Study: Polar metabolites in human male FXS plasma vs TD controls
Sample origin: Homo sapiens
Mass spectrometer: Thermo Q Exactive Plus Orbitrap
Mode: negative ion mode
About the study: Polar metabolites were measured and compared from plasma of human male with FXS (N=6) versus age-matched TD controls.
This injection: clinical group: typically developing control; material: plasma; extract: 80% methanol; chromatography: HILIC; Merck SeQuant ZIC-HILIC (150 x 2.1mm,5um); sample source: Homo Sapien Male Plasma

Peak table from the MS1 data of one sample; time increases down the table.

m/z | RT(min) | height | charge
91.029 | 9.46 | 6.9e5 | -
133.051 | 9.46 | 5.4e5 | -
213.089 | 9.46 | 1.9e5 | -
116.024 | 9.46 | 1.9e5 | -
135.030 | 9.46 | 1.7e5 | -
196.062 | 9.46 | 1.7e5 | -
188.057 | 9.46 | 1.7e5 | -
183.067 | 9.46 | 1.6e5 | -
156.056 | 9.46 | 1.5e5 | -
172.949 | 9.46 | 1.3e5 | -
89.013 | 9.46 | 1.3e5 | -
155.035 | 9.46 | 1.3e5 | -
200.057 | 9.46 | 1.3e5 | -
174.066 | 9.46 | 1.3e5 | -
161.082 | 9.46 | 1.2e5 | -
199.062 | 9.46 | 1.2e5 | -
142.040 | 9.46 | 1.1e5 | -
203.093 | 9.46 | 1.1e5 | -
158.035 | 9.46 | 1.1e5 | -
158.071 | 9.46 | 1.0e5 | -
176.046 | 9.46 | 9.6e4 | -
199.073 | 9.46 | 9.4e4 | -
205.072 | 9.46 | 9.4e4 | -
182.046 | 9.46 | 8.7e4 | -
162.030 | 9.46 | 8.6e4 | -
213.078 | 9.46 | 8.5e4 | -
140.045 | 9.46 | 7.9e4 | -
257.116 | 9.46 | 7.5e4 | -
282.111 | 9.46 | 7.2e4 | -
140.011 | 9.46 | 7.0e4 | -
155.946 | 9.48 | 7.3e5 | -
136.051 | 9.48 | 4.9e5 | -
103.002 | 9.48 | 4.5e5 | -
154.061 | 9.48 | 2.0e5 | -
160.062 | 9.48 | 1.5e5 | -
191.057 | 9.48 | 1.2e5 | -
203.057 | 9.48 | 9.0e4 | -
165.077 | 9.48 | 8.5e4 | -
118.003 | 9.48 | 8.1e4 | -
138.019 | 9.48 | 7.9e4 | -
372.866 | 9.48 | 7.6e4 | 1
154.050 | 9.48 | 6.8e4 | -
153.030 | 9.48 | 6.7e4 | -
279.072 | 9.49 | 6.6e4 | 1
78.966 | 9.51 | 4.1e5 | -
234.921 | 9.51 | 3.8e5 | -
146.054 | 9.51 | 1.3e5 | -
166.017 | 9.51 | 1.3e5 | -
118.050 | 9.51 | 1.1e5 | -
232.028 | 9.51 | 8.1e4 | -
188.093 | 9.51 | 7.7e4 | -
194.939 | 9.53 | 3.1e5 | -
141.066 | 9.53 | 7.7e4 | -
333.060 | 9.54 | 1.4e5 | 1
233.924 | 9.56 | 6.2e5 | 1
294.888 | 9.56 | 2.5e5 | -
311.902 | 9.56 | 2.5e5 | -
172.965 | 9.56 | 1.1e5 | -
162.959 | 9.56 | 8.1e4 | -
274.141 | 9.56 | 6.5e4 | -
135.030 | 9.58 | 1.7e5 | -
72.992 | 9.58 | 1.5e5 | -
176.057 | 9.58 | 1.2e5 | -
194.038 | 9.58 | 1.2e5 | -
232.084 | 9.58 | 7.8e4 | -
93.033 | 9.60 | 5.0e5 | -
134.972 | 9.60 | 1.4e5 | -
175.953 | 9.60 | 7.1e4 | -
80.964 | 9.63 | 4.9e5 | -
163.024 | 9.63 | 2.0e5 | -
180.033 | 9.63 | 8.3e4 | -
158.126 | 9.63 | 6.4e4 | -
503.162 | 9.63 | 7.4e4 | 1
221.012 | 9.65 | 2.3e5 | -
84.942 | 9.65 | 7.2e4 | -
96.968 | 9.68 | 5.4e5 | -
165.018 | 9.68 | 1.5e5 | -
236.988 | 9.68 | 1.1e5 | -
215.032 | 9.68 | 1.0e5 | -
135.030 | 9.68 | 7.9e4 | -
133.050 | 9.70 | 4.0e5 | -
78.958 | 9.70 | 3.9e5 | -
261.073 | 9.70 | 3.3e5 | -
237.091 | 9.70 | 2.5e5 | -
105.018 | 9.70 | 2.0e5 | -
176.001 | 9.70 | 9.1e4 | -
199.062 | 9.70 | 8.4e4 | -
401.070 | 9.70 | 1.0e5 | 1
312.899 | 9.72 | 1.8e5 | -
430.836 | 9.72 | 8.6e4 | -
230.997 | 9.72 | 7.2e4 | -
142.980 | 9.72 | 6.9e4 | -
75.007 | 9.75 | 5.7e5 | -
371.869 | 9.75 | 1.1e5 | -
109.028 | 9.75 | 8.6e4 | -
286.912 | 9.77 | 4.6e5 | -
110.975 | 9.77 | 1.8e5 | -
209.934 | 9.77 | 1.3e5 | -
364.889 | 9.77 | 1.1e5 | -
287.912 | 9.77 | 7.9e4 | -
308.099 | 9.77 | 6.9e4 | -
370.869 | 9.78 | 4.1e5 | -
78.958 | 9.80 | 5.2e5 | -
156.943 | 9.80 | 4.8e5 | -
293.891 | 9.80 | 4.0e5 | -
288.909 | 9.80 | 2.1e5 | -
172.949 | 9.80 | 1.2e5 | -
172.965 | 9.80 | 9.9e4 | -
156.951 | 9.80 | 9.7e4 | -
96.959 | 9.80 | 8.7e4 | -
192.087 | 9.82 | 8.1e5 | 1
93.033 | 9.82 | 5.5e5 | -
133.051 | 9.82 | 4.9e5 | -
78.966 | 9.82 | 4.0e5 | -
182.996 | 9.82 | 3.6e5 | -
169.051 | 9.82 | 9.8e4 | -
137.046 | 9.82 | 9.4e4 | -
164.071 | 9.82 | 8.4e4 | -
366.053 | 9.82 | 7.8e4 | -
88.987 | 9.82 | 6.9e4 | -
203.056 | 9.82 | 6.8e4 | -
161.008 | 9.84 | 1.9e5 | -
135.970 | 9.84 | 1.4e5 | -
152.001 | 9.87 | 4.9e5 | -
106.980 | 9.87 | 2.4e5 | -
122.975 | 9.87 | 2.2e5 | -
238.109 | 9.87 | 8.9e4 | -
267.066 | 9.87 | 7.3e4 | -
136.032 | 9.87 | 7.3e4 | -
152.985 | 9.89 | 7.2e5 | -
167.020 | 9.89 | 2.3e5 | -
342.000 | 9.89 | 1.7e5 | -
124.006 | 9.89 | 1.5e5 | -
192.981 | 9.89 | 7.0e4 | -
136.990 | 9.89 | 6.6e4 | -
207.014 | 9.92 | 2.6e5 | -
205.010 | 9.92 | 9.1e4 | -
252.924 | 9.94 | 2.5e5 | -
116.927 | 9.94 | 2.0e5 | -
172.965 | 9.94 | 1.1e5 | -
499.150 | 9.94 | 8.6e4 | -
117.055 | 9.94 | 7.8e4 | -
433.012 | 9.94 | 1.3e5 | 1
353.011 | 9.94 | 6.8e4 | -
562.858 | 9.96 | 1.2e5 | 1
485.134 | 9.96 | 9.6e4 | 1
330.902 | 9.96 | 9.2e4 | -
484.880 | 9.97 | 3.9e5 | -
486.877 | 9.97 | 7.0e4 | -
237.124 | 9.99 | 6.4e5 | -
132.019 | 9.99 | 1.1e5 | -
144.066 | 9.99 | 8.5e4 | -
154.086 | 9.99 | 8.1e4 | -
94.040 | 9.99 | 7.0e4 | -
123.030 | 9.99 | 6.9e4 | -
96.968 | 10.01 | 8.5e5 | -
92.024 | 10.01 | 7.0e5 | -
78.958 | 10.01 | 6.0e5 | -
133.051 | 10.01 | 5.5e5 | -
82.040 | 10.01 | 4.2e5 | -
125.034 | 10.01 | 2.9e5 | -
139.006 | 10.01 | 2.6e5 | -
94.003 | 10.01 | 2.3e5 | -
97.039 | 10.01 | 2.1e5 | -
189.051 | 10.01 | 1.8e5 | -
120.019 | 10.01 | 1.4e5 | -
222.484 | 10.01 | 1.4e5 | -
161.082 | 10.01 | 1.2e5 | -
76.003 | 10.01 | 1.2e5 | -
191.093 | 10.01 | 1.1e5 | -
177.041 | 10.01 | 1.1e5 | -
176.082 | 10.01 | 9.9e4 | -
199.062 | 10.01 | 9.7e4 | -
149.035 | 10.01 | 9.2e4 | -
98.035 | 10.01 | 9.0e4 | -
204.088 | 10.01 | 8.8e4 | -
137.046 | 10.01 | 8.7e4 | -
154.959 | 10.01 | 8.6e4 | -
135.019 | 10.01 | 7.6e4 | -
218.068 | 10.01 | 7.6e4 | -
213.078 | 10.01 | 7.5e4 | -
79.956 | 10.01 | 7.0e4 | -
167.057 | 10.01 | 7.0e4 | -
187.073 | 10.01 | 6.8e4 | -
122.071 | 10.01 | 6.6e4 | -
93.033 | 10.04 | 5.7e5 | -
293.176 | 10.04 | 2.8e5 | -
262.068 | 10.04 | 6.9e4 | -
126.019 | 10.04 | 6.6e4 | -
343.064 | 10.04 | 6.5e4 | -
293.136 | 10.04 | 6.5e4 | -
429.970 | 10.04 | 1.3e5 | 1
482.103 | 10.04 | 9.2e4 | -
210.931 | 10.06 | 4.3e5 | -
411.090 | 10.06 | 1.4e5 | -
307.151 | 10.06 | 9.1e4 | -
194.905 | 10.08 | 2.8e5 | -
94.976 | 10.08 | 1.8e5 | -
175.035 | 10.08 | 1.1e5 | -
444.969 | 10.08 | 8.6e4 | -
